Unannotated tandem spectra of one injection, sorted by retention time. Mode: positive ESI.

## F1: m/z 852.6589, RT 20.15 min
# Product m/z	Intensity
478.4724	73
490.3441	94
579.5626	62
669.5898	102
734.7466	155
735.6361	999
756.8898	60
792.5330	261
793.6476	612
794.5914	379
816.8947	102
817.6031	118
834.7895	141
835.6953	80

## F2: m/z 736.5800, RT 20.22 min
# Product m/z	Intensity
125.0001	38
184.0737	999
185.0773	246
186.0780	103

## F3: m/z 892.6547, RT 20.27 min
# Product m/z	Intensity
490.4832	22
760.8033	110
761.6993	455
832.8513	42
833.7197	80
834.7099	999
835.4111	26
874.8171	47
875.7849	31

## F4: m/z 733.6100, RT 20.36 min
# Product m/z	Intensity
125.0000	21
184.0736	999
185.0772	267
186.0779	101

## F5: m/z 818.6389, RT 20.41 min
# Product m/z	Intensity
184.0372	124
504.4943	21
758.7144	35
759.6282	142
760.6500	999
800.7482	22
801.6339	22

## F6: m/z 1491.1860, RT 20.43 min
# Product m/z	Intensity
731.6620	486
745.6782	32
760.6559	687
761.2609	21
774.6996	88
943.6993	999

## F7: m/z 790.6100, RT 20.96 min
# Product m/z	Intensity
125.0000	40
184.0737	999
185.0773	397
186.0780	419
187.0816	85

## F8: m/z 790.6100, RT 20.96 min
# Product m/z	Intensity
184.0507	999
185.0639	393
186.0496	353
187.0362	67

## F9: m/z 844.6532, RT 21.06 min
# Product m/z	Intensity
184.1753	53
659.8331	32
785.5822	152
786.6974	999
844.6470	116

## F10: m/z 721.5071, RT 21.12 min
# Product m/z	Intensity
110.0551	48
133.9916	47
184.0736	999
185.0776	216
186.1733	50
280.3008	123
327.6648	45
403.4457	58
404.2862	66
651.7914	47

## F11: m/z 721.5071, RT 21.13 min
# Product m/z	Intensity
184.0939	999
185.0726	231
283.3389	138
465.4711	76
517.3762	71
575.6318	70
596.6116	124
597.7570	105
633.6307	81
661.6233	196
663.5831	67
677.5185	107
703.5371	133
704.9153	74

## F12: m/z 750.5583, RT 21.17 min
# Product m/z	Intensity
184.0369	999
185.0540	207
359.3313	48
364.2264	154
387.4191	58
390.2938	176
392.2838	175
625.5786	721
626.5988	570
651.5981	47
663.5175	145
706.5858	98
707.6086	69
732.5878	113

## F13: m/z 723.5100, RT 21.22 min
# Product m/z	Intensity
184.0264	156
185.1554	112
186.0508	102
598.6611	216
599.5767	461
603.6942	104
625.5601	850
662.5417	99
663.5273	609
664.5759	999
665.5660	80
694.3796	90
705.4233	565
706.5966	193

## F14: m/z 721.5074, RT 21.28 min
# Product m/z	Intensity
184.0738	999
185.0775	243
186.0782	124

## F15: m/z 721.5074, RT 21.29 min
# Product m/z	Intensity
184.0315	999
185.0582	190
186.0956	121
283.3062	26
479.4172	30
661.4965	21
663.5332	23
673.5030	21
703.5464	61
704.4388	27

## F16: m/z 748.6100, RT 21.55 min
# Product m/z	Intensity
184.0757	999
185.0322	206
186.0289	48
748.6193	49

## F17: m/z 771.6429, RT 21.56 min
# Product m/z	Intensity
184.0676	999
185.0396	24
710.6741	34
711.6285	209
712.6118	54
753.7256	126

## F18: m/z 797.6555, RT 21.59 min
# Product m/z	Intensity
184.0222	999
185.0340	52
186.0339	21
737.5638	99
738.5806	76
755.5492	23
779.6752	144

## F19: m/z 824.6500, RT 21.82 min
# Product m/z	Intensity
184.0085	999
185.0138	217
186.0544	57
506.4120	50
640.6031	33
641.6720	56
681.8771	105
682.5207	46
764.6019	214
765.6060	504
781.5970	80
794.5036	40
806.6629	28
824.6608	388

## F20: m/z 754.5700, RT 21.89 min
# Product m/z	Intensity
361.2801	136
362.2688	237
363.3084	138
392.3184	708
393.2806	999
394.2531	561
613.5814	20
735.6304	104
736.5740	428

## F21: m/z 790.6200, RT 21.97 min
# Product m/z	Intensity
184.0643	999
185.0215	165
185.9991	23
747.5165	110

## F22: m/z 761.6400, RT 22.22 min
# Product m/z	Intensity
125.0000	42
184.0737	999
185.0774	201
186.0780	72

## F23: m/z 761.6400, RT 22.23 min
# Product m/z	Intensity
184.0592	999
185.0521	256
186.0066	97
637.6413	28
742.8617	40
743.6933	165
744.6040	28

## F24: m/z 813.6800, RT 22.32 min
# Product m/z	Intensity
184.0875	999
185.0908	230
186.0812	55
753.6662	24
794.8178	113
795.7627	203

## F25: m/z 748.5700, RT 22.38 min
# Product m/z	Intensity
146.9823	82
184.0739	55
584.5776	21
605.5526	46
606.5561	75
607.5588	611
624.5702	999
748.5646	395

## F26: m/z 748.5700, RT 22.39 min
# Product m/z	Intensity
605.6496	94
606.6564	230
607.5770	999
624.5970	868

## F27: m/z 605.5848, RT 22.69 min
# Product m/z	Intensity
299.2678	555
300.2294	23
345.3576	24
346.3666	446
569.6203	36
570.5692	609
586.9251	27
588.5228	999

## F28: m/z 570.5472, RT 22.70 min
# Product m/z	Intensity
135.1502	94
149.1845	59
207.2260	52
225.2605	507
272.3309	999
299.3162	541
496.6034	96
553.5041	111

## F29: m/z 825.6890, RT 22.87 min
# Product m/z	Intensity
184.0401	999
642.6370	26
764.7519	83
765.7066	409
766.6671	553
795.5449	33
796.1975	42
796.8299	38
807.7553	241

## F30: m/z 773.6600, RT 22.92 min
# Product m/z	Intensity
184.0387	999
632.6686	26
755.6522	218

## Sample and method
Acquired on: LTQ Velos ETD
Study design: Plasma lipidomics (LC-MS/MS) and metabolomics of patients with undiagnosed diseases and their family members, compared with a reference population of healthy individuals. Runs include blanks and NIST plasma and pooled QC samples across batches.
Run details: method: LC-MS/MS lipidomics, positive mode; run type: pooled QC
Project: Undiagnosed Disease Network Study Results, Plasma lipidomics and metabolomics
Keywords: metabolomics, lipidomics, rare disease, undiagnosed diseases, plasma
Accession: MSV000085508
